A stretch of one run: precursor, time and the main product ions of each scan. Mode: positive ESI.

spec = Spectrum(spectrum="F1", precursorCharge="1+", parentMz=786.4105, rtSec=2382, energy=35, peak_list={287.1525: 43, 348.0534: 38, 485.2728: 43, 563.0279: 22, 571.3250: 55, 602.0777: 20, 624.2891: 21, 653.9760: 37, 655.1057: 18, 658.1205: 19, 665.2944: 24, 678.8237: 18, 696.9455: 41, 715.2113: 100, 724.4522: 28, 732.7634: 42, 750.0671: 40, 768.1539: 60})

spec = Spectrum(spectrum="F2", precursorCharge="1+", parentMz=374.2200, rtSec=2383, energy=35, peak_list={149.1461: 27, 151.9857: 24, 211.8999: 21, 257.2651: 52, 262.0273: 51, 284.0825: 66, 303.1211: 36, 306.1135: 31, 314.2770: 23, 315.2864: 43, 326.8402: 24, 332.3669: 73, 339.0568: 63, 343.9904: 35, 346.0870: 92, 347.1651: 100, 356.2800: 64, 359.2688: 23})

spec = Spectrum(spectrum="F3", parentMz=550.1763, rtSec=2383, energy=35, peak_list={230.9259: 13, 249.0716: 6, 301.1470: 53, 302.1276: 15, 303.0165: 7, 320.3798: 3, 321.0101: 5, 338.3409: 4, 339.1194: 12, 365.1328: 5, 370.8739: 3, 374.2080: 4, 388.9016: 15, 406.8801: 21, 424.7050: 17, 497.1938: 6, 505.1910: 3, 533.2253: 100})

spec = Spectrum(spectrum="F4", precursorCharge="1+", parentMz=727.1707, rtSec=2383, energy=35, peak_list={301.0807: 36, 317.1252: 88, 318.2336: 93, 359.1246: 8, 360.2661: 15, 375.1388: 9, 383.1138: 7, 413.5068: 7, 461.2117: 10, 479.0673: 36, 480.1459: 100, 547.3570: 11, 548.3718: 28, 549.3674: 9, 565.6481: 33, 566.4503: 27, 674.8495: 7, 709.7961: 29})

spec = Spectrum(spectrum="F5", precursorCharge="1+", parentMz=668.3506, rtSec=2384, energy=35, peak_list={190.9624: 4, 235.0377: 6, 279.0022: 3, 287.1594: 5, 288.1815: 3, 323.0386: 1, 411.1286: 7, 453.0078: 100, 536.1393: 2, 579.2368: 3, 614.2742: 3, 615.0291: 20})

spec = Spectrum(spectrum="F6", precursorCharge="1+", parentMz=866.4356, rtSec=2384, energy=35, peak_list={266.9034: 61, 336.9984: 39, 341.1151: 41, 366.1525: 57, 538.2491: 56, 562.0365: 56, 622.3718: 64, 683.5320: 41, 684.3228: 50, 690.4990: 39, 704.0568: 100, 720.5330: 41, 723.6603: 88, 763.3547: 45, 803.7333: 47, 806.1360: 52, 848.3051: 83, 849.2774: 37})

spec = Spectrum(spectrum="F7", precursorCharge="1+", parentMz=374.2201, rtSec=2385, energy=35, peak_list={262.0396: 14, 273.0531: 24, 301.1417: 23, 328.1801: 9, 341.7648: 13, 344.2236: 12, 346.2361: 46, 347.2621: 100, 355.7270: 32, 359.1800: 35, 360.0706: 12, 362.1267: 50})

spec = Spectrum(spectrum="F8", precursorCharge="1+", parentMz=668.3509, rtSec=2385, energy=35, peak_list={191.0499: 4, 235.0171: 6, 278.9957: 4, 287.0865: 3, 288.0551: 3, 323.0716: 1, 367.0322: 1, 410.9697: 8, 453.0525: 100, 536.0195: 1, 579.3138: 3, 613.8697: 2, 614.8996: 21})

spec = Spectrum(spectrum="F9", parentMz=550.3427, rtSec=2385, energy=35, peak_list={198.9767: 1, 230.9904: 6, 249.0439: 5, 301.0751: 8, 302.1338: 10, 302.9888: 4, 320.7853: 4, 338.9163: 9, 365.1813: 2, 374.1896: 3, 388.9866: 10, 406.0665: 2, 406.9526: 12, 424.8521: 11, 478.9800: 2, 497.0036: 6, 515.2258: 2, 533.2133: 100})

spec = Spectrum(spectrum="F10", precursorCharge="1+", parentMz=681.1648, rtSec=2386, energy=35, peak_list={355.2095: 1, 409.0558: 2, 421.2473: 2, 439.1718: 2, 457.1334: 39, 475.2227: 3, 519.2856: 2, 523.1758: 1, 543.1576: 7, 561.0814: 19, 567.1747: 4, 585.1559: 5, 597.1424: 12, 609.1374: 5, 615.0832: 14, 627.2144: 11, 645.1877: 30, 663.0695: 100})

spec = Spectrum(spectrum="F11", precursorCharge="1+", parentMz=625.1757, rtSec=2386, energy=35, peak_list={301.0748: 83, 463.0558: 100})

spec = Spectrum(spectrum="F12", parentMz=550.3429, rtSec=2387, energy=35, peak_list={231.0460: 5, 248.8245: 5, 301.1662: 8, 302.1369: 9, 303.1307: 4, 320.9395: 4, 338.9338: 10, 370.9282: 1, 374.1843: 2, 388.9326: 8, 406.2991: 2, 407.0469: 11, 424.2872: 2, 424.9459: 9, 479.0795: 1, 496.9763: 5, 515.0259: 2, 533.2249: 100})

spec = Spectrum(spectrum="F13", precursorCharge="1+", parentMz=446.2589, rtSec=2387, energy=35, peak_list={323.1038: 2, 411.0545: 5, 429.1658: 100})

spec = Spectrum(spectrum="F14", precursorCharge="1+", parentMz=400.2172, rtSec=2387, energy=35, peak_list={144.9280: 1, 233.0742: 2, 321.1081: 100, 339.1102: 8, 385.1637: 4})

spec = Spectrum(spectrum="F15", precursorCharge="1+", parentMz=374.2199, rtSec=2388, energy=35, peak_list={168.0093: 13, 231.2175: 12, 269.0474: 15, 285.1668: 16, 294.1990: 13, 296.2793: 18, 297.0168: 24, 303.0976: 15, 315.3602: 10, 329.1740: 37, 331.2092: 17, 333.0750: 17, 339.2795: 27, 343.1260: 21, 347.0269: 24, 347.9812: 12, 357.1659: 100, 365.9624: 10})

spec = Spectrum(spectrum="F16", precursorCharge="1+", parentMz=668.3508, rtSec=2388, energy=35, peak_list={191.0287: 5, 192.0617: 2, 234.9859: 5, 236.1302: 3, 278.9715: 4, 280.0051: 3, 287.0798: 2, 288.1242: 3, 411.0442: 6, 412.1312: 7, 453.0623: 62, 454.0703: 100, 493.4061: 3, 566.3731: 5, 579.6078: 2, 580.3419: 2, 615.6047: 40, 651.3199: 3})

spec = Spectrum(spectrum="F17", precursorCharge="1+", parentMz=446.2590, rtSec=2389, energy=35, peak_list={323.1376: 1, 411.1047: 4, 429.1212: 100})

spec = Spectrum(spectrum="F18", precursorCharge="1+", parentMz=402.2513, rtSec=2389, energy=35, peak_list={145.0990: 1, 232.9533: 2, 321.0471: 100, 338.2822: 1, 339.0039: 10, 384.0872: 1, 385.2003: 1})

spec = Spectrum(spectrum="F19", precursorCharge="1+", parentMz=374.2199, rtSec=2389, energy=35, peak_list={201.0543: 22, 213.1286: 34, 228.9335: 29, 269.1968: 33, 273.2520: 25, 287.2250: 32, 297.3346: 76, 301.1375: 26, 309.0654: 27, 313.3320: 28, 315.0822: 22, 319.0291: 18, 331.1757: 36, 334.2013: 16, 339.1035: 20, 347.2443: 34, 357.2526: 100, 360.1763: 17})

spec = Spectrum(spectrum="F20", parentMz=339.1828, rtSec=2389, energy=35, peak_list={146.8793: 5, 171.1267: 7, 175.1196: 5, 176.9937: 16, 186.9352: 10, 191.2135: 9, 247.1788: 5, 249.1017: 6, 278.9766: 15, 280.2331: 7, 283.1741: 6, 285.1420: 6, 293.2990: 10, 303.3208: 12, 311.1013: 8, 321.1317: 100, 322.2748: 5, 330.3378: 6})

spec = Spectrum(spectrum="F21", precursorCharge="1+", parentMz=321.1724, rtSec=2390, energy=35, peak_list={102.9796: 7, 145.0003: 100, 146.9905: 25, 189.0179: 33, 191.0032: 25, 217.1404: 1, 223.0688: 1, 232.9921: 62, 235.0169: 13, 246.0177: 2, 249.1229: 1, 257.0398: 1, 275.3318: 2, 276.3436: 1, 277.0122: 11, 278.9629: 2, 293.1360: 1, 303.1575: 12})

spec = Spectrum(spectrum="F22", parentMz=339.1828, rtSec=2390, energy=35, peak_list={171.0901: 6, 176.8823: 10, 188.8673: 13, 217.0544: 13, 218.1490: 5, 253.2052: 5, 255.0310: 6, 269.2494: 4, 278.2523: 10, 279.1674: 13, 293.1026: 24, 294.9574: 10, 297.3363: 17, 307.1750: 6, 311.0794: 23, 321.1180: 100, 323.9579: 14, 325.2275: 4})

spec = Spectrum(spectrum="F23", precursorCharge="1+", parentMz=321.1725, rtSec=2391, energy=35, peak_list={102.9506: 9, 145.0247: 100, 147.0113: 21, 161.0780: 1, 189.0013: 31, 191.0107: 17, 217.0793: 3, 232.9556: 60, 235.0516: 14, 257.2217: 2, 260.9869: 1, 275.1185: 2, 276.9562: 11, 302.0011: 1, 303.1400: 9})

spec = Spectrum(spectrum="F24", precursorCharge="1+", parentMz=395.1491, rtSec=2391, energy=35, peak_list={197.9413: 1, 216.0414: 1, 377.1710: 100})

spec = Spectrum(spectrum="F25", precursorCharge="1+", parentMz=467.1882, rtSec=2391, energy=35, peak_list={365.2147: 2, 409.3014: 100, 410.3134: 2, 421.2852: 3, 431.2713: 1, 448.3670: 3, 449.3161: 3})

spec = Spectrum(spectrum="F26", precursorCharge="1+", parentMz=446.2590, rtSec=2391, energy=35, peak_list={301.1515: 1, 412.1551: 5, 429.2927: 20, 430.1550: 100})

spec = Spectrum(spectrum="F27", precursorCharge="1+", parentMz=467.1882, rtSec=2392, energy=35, peak_list={365.2473: 2, 409.2426: 100, 410.3179: 4, 448.3268: 4})

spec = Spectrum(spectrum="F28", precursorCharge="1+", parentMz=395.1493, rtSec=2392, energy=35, peak_list={198.1547: 2, 216.1335: 3, 274.1593: 1, 317.9769: 1, 347.2438: 1, 349.4005: 1, 367.2863: 1, 376.1376: 6, 377.2455: 100})

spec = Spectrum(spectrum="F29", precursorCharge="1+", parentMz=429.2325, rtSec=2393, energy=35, peak_list={130.8751: 7, 133.0338: 44, 146.9112: 20, 177.0427: 36, 190.8779: 40, 207.1056: 26, 221.1202: 22, 234.9969: 82, 251.0574: 7, 278.9926: 39, 297.1575: 12, 309.1325: 10, 323.0017: 42, 341.1808: 25, 367.2482: 17, 383.1830: 40, 385.0934: 36, 411.1389: 100})

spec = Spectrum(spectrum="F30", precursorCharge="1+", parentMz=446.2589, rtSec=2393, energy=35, peak_list={412.1589: 5, 430.1485: 100})

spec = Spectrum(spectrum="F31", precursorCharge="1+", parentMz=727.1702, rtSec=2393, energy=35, peak_list={284.1450: 18, 301.3144: 14, 317.0827: 43, 318.1760: 94, 319.0939: 65, 478.9673: 31, 480.6664: 23, 481.2982: 63, 565.0986: 41, 566.1806: 18, 567.0591: 96, 596.3922: 20, 597.2970: 19, 664.4210: 37, 685.3402: 100, 693.1144: 16, 711.0891: 75, 711.8060: 13})

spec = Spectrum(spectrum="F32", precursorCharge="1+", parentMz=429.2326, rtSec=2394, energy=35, peak_list={133.0577: 55, 146.9060: 35, 177.0229: 40, 190.9787: 31, 207.0415: 18, 221.2390: 13, 235.0551: 85, 251.0801: 15, 279.0451: 34, 295.1200: 16, 323.0102: 53, 327.0078: 14, 339.0964: 14, 341.1518: 17, 367.1632: 19, 383.1526: 38, 385.1997: 24, 411.0504: 100})

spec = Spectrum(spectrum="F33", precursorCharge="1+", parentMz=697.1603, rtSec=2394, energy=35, peak_list={287.0432: 65, 317.1750: 49, 329.1362: 3, 345.2429: 2, 358.2394: 2, 359.2321: 3, 431.0703: 5, 449.1068: 45, 453.2072: 6, 479.2377: 3, 491.1768: 2, 517.2386: 6, 535.0511: 70, 547.1175: 2, 565.1186: 100, 665.3747: 2, 678.3047: 8, 679.2772: 8})

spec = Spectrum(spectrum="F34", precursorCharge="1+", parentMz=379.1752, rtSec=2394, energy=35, peak_list={361.1992: 100, 362.1338: 1})

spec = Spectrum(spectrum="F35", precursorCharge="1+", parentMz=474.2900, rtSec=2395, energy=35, peak_list={147.0040: 1, 177.1172: 2, 191.0695: 2, 221.0396: 2, 235.0735: 6, 265.0426: 1, 279.0406: 2, 323.0999: 4, 327.1573: 1, 341.1995: 2, 383.0701: 3, 385.2819: 2, 411.2294: 9, 429.1972: 100, 456.1249: 1})

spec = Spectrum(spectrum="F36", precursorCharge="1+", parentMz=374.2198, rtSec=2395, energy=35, peak_list={214.1092: 8, 215.1314: 3, 219.1202: 2, 247.1604: 2, 270.0196: 2, 321.1446: 4, 323.0721: 60, 330.2305: 2, 332.6566: 2, 338.8474: 7, 340.2797: 20, 340.9517: 100, 344.6574: 4, 353.7836: 4, 357.2866: 4, 358.3948: 15, 359.2780: 3, 366.8926: 3})

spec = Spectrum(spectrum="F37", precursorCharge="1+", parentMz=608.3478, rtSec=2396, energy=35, peak_list={177.0646: 1, 190.9935: 1, 221.0412: 1, 265.0134: 2, 309.1287: 1, 322.8276: 1, 341.3054: 3, 365.0651: 1, 385.0946: 2, 429.1337: 100})

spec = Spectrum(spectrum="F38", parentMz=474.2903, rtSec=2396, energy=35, peak_list={177.0109: 2, 191.0003: 2, 221.0179: 1, 235.1009: 4, 279.0999: 4, 323.1074: 4, 327.1814: 1, 341.1538: 2, 367.1772: 1, 383.1532: 3, 385.1357: 1, 411.1666: 10, 429.1830: 100})

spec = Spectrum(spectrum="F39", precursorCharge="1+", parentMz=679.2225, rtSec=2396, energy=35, peak_list={248.2686: 4, 251.3086: 8, 279.2352: 8, 291.1047: 18, 311.2519: 99, 323.1977: 100, 341.0269: 25, 385.3750: 4, 451.4252: 9, 503.1187: 4, 516.3583: 10, 547.3209: 8, 549.4749: 4, 643.4080: 4, 647.3062: 4, 660.1552: 11, 661.3189: 17, 669.5782: 6})

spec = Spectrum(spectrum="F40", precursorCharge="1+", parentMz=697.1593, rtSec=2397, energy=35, peak_list={287.1559: 75, 310.8856: 2, 317.1060: 54, 329.0231: 5, 358.2559: 4, 359.2292: 3, 431.1448: 3, 449.0405: 49, 453.0601: 4, 479.1091: 3, 517.1841: 8, 521.4112: 4, 534.5526: 8, 535.2214: 67, 547.0972: 4, 565.0136: 100, 678.2178: 10, 679.2328: 9})

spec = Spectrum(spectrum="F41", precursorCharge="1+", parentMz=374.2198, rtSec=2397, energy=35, peak_list={145.1665: 3, 200.9993: 3, 214.1911: 4, 215.2319: 3, 254.8336: 3, 285.7461: 2, 289.1230: 3, 294.9017: 3, 305.1787: 3, 316.8504: 6, 321.1483: 4, 323.0353: 100, 333.2532: 3, 340.3998: 25, 341.0664: 98, 357.8989: 12, 359.0269: 8, 366.8446: 4})

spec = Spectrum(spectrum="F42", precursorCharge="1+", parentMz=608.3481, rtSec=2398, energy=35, peak_list={177.0776: 1, 221.1058: 2, 265.0779: 2, 309.1138: 2, 341.1894: 2, 353.1763: 1, 385.2206: 2, 411.0001: 1, 429.1772: 100})

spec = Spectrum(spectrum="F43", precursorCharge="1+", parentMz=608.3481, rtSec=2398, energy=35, peak_list={220.9640: 1, 222.0228: 1, 264.9964: 1, 266.0268: 1, 324.1001: 1, 341.1927: 2, 342.2731: 3, 386.1943: 3, 412.1077: 1, 429.1711: 35, 430.1846: 100, 591.1429: 2})

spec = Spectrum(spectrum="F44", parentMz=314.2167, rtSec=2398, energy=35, peak_list={297.1429: 100})

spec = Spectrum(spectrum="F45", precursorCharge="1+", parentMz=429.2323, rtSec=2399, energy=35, peak_list={133.0146: 34, 147.1219: 37, 178.1566: 18, 190.8597: 18, 192.0300: 19, 221.9820: 16, 234.8346: 58, 236.0507: 76, 279.1989: 25, 280.0672: 41, 296.2389: 25, 323.0674: 22, 324.0991: 60, 341.1344: 27, 342.2336: 15, 367.9974: 21, 384.0983: 41, 412.2745: 100})

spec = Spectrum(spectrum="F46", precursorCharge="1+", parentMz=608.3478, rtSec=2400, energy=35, peak_list={220.9797: 2, 222.0353: 1, 265.0421: 2, 265.9225: 1, 310.0386: 1, 341.1821: 2, 342.2269: 2, 386.2289: 2, 429.3314: 52, 430.2751: 100, 591.3460: 1})

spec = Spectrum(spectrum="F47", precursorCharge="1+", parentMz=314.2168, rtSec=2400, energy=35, peak_list={297.1047: 100})

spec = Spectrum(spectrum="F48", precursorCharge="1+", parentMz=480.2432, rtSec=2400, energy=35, peak_list={193.0169: 11, 205.0587: 7, 235.1029: 11, 282.1167: 7, 294.8329: 7, 300.1454: 21, 311.1139: 8, 317.1372: 12, 318.2684: 11, 327.1735: 7, 341.1282: 41, 358.9839: 100, 379.3837: 16, 380.1349: 28, 390.7812: 16, 408.1443: 11, 436.1697: 8, 462.2066: 72})

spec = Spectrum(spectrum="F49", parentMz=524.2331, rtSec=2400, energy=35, peak_list={151.0420: 64, 206.0646: 9, 320.8584: 9, 326.3610: 10, 338.3676: 9, 346.2094: 10, 350.1377: 12, 360.1305: 12, 362.1870: 100, 363.3776: 11, 370.1913: 32, 440.7222: 13, 462.3308: 9, 488.6853: 9, 492.1905: 13, 506.1224: 41, 507.3060: 30, 515.0000: 12})

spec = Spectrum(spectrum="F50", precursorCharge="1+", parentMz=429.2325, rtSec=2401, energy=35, peak_list={132.9780: 24, 134.1251: 18, 147.0055: 15, 147.9109: 16, 176.8810: 23, 191.0309: 22, 191.9812: 20, 208.1214: 22, 221.1770: 14, 235.0615: 50, 236.0896: 35, 280.1749: 18, 324.1828: 45, 328.3613: 14, 342.0782: 16, 384.0202: 39, 386.2247: 26, 412.1873: 100})

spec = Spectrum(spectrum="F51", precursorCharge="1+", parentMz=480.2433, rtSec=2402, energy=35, peak_list={193.1616: 8, 204.9469: 7, 235.0535: 8, 294.8412: 6, 300.1285: 12, 318.1439: 7, 329.1192: 8, 341.1638: 43, 358.9647: 100, 379.1802: 11, 380.1064: 39, 390.7530: 6, 408.2041: 11, 436.3136: 14, 462.1137: 42, 462.9683: 6, 468.2326: 7, 471.3296: 7})

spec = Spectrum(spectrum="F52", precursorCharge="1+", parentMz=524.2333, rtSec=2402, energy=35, peak_list={151.0954: 73, 205.9775: 12, 318.2715: 11, 321.1287: 28, 330.1542: 15, 338.7341: 19, 362.2581: 100, 369.8733: 39, 435.3801: 13, 438.1300: 12, 441.6714: 13, 471.5238: 12, 476.2443: 13, 480.3101: 15, 484.0655: 16, 488.2760: 11, 506.2346: 90, 507.3320: 17})

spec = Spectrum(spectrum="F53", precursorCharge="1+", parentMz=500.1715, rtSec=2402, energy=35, peak_list={144.0887: 3, 162.0436: 8, 179.0207: 5, 193.1013: 2, 204.1068: 2, 233.0323: 1, 306.0912: 2, 308.0439: 100, 324.1117: 1, 338.0217: 1, 344.1933: 1, 380.0843: 8, 482.1803: 14})

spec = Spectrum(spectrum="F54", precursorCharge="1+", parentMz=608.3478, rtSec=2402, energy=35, peak_list={221.1689: 2, 267.0219: 1, 299.2987: 1, 325.0935: 1, 341.2350: 3, 342.2527: 3, 343.1909: 2, 386.3896: 1, 387.2523: 3, 412.8610: 2, 429.1150: 33, 430.3206: 57, 431.2336: 100, 434.3944: 1, 592.3242: 3, 593.4323: 1})

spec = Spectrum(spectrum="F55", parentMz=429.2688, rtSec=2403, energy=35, peak_list={133.0186: 48, 147.0019: 39, 177.0146: 41, 190.8919: 42, 207.0949: 19, 221.1022: 26, 235.0061: 76, 265.1602: 17, 278.9808: 39, 295.0591: 16, 309.1271: 12, 323.1320: 54, 327.2296: 15, 341.1923: 29, 367.1375: 12, 383.1327: 51, 385.1958: 24, 411.0829: 100})

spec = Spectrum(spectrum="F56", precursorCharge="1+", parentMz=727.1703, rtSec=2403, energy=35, peak_list={270.8989: 1, 301.8780: 1, 317.0812: 100, 318.2850: 1, 359.0706: 3, 383.1241: 1, 433.2982: 2, 461.0746: 4, 479.1377: 31, 545.5079: 1, 547.0631: 4, 564.5701: 13, 565.1959: 92, 577.1705: 2, 595.2145: 1, 607.0486: 1, 708.3560: 8, 709.3794: 4})

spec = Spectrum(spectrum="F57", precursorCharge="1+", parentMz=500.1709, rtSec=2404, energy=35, peak_list={144.0857: 2, 162.0104: 8, 179.0554: 5, 193.0461: 2, 204.1307: 1, 233.0487: 2, 306.2199: 1, 308.1138: 100, 320.2710: 1, 324.1249: 1, 380.1596: 7, 482.2457: 11})

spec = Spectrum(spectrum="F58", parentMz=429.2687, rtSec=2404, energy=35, peak_list={133.0091: 71, 147.0049: 35, 177.1240: 44, 190.9808: 45, 207.0844: 24, 221.0725: 38, 235.0059: 100, 265.1036: 20, 278.9920: 43, 295.1691: 19, 309.1482: 14, 323.1232: 64, 327.2390: 17, 341.1595: 38, 367.1430: 15, 383.0536: 57, 385.2116: 32, 411.2375: 99})

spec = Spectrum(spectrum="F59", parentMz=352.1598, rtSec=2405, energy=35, peak_list={176.1101: 6, 192.8076: 8, 202.0475: 6, 207.1376: 11, 234.1655: 7, 238.1328: 12, 248.0492: 7, 249.1190: 24, 262.2708: 6, 263.0052: 7, 265.8036: 13, 305.9630: 13, 308.1751: 11, 309.1586: 12, 324.0007: 43, 334.3485: 100, 335.2771: 6, 337.4176: 7})

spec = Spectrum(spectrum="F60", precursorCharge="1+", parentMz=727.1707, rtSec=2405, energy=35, peak_list={317.1171: 100, 318.2370: 1, 357.2430: 2, 359.1801: 6, 433.2401: 4, 461.2115: 2, 478.9828: 36, 546.9465: 5, 563.6981: 2, 565.1257: 95, 605.1452: 3, 606.2758: 2, 607.2679: 2, 682.1089: 2, 683.2722: 3, 701.1745: 1, 708.5012: 11, 709.3525: 3})

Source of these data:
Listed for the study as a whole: Petroselinum crispum, blank sample
Acquired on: LTQ-FT (Thermo Fisher Scientific)
This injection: tissue: shoot; organism: Petroselinum crispum; treatment: greenhouse grown
Project: LC-MS analysis of parsley
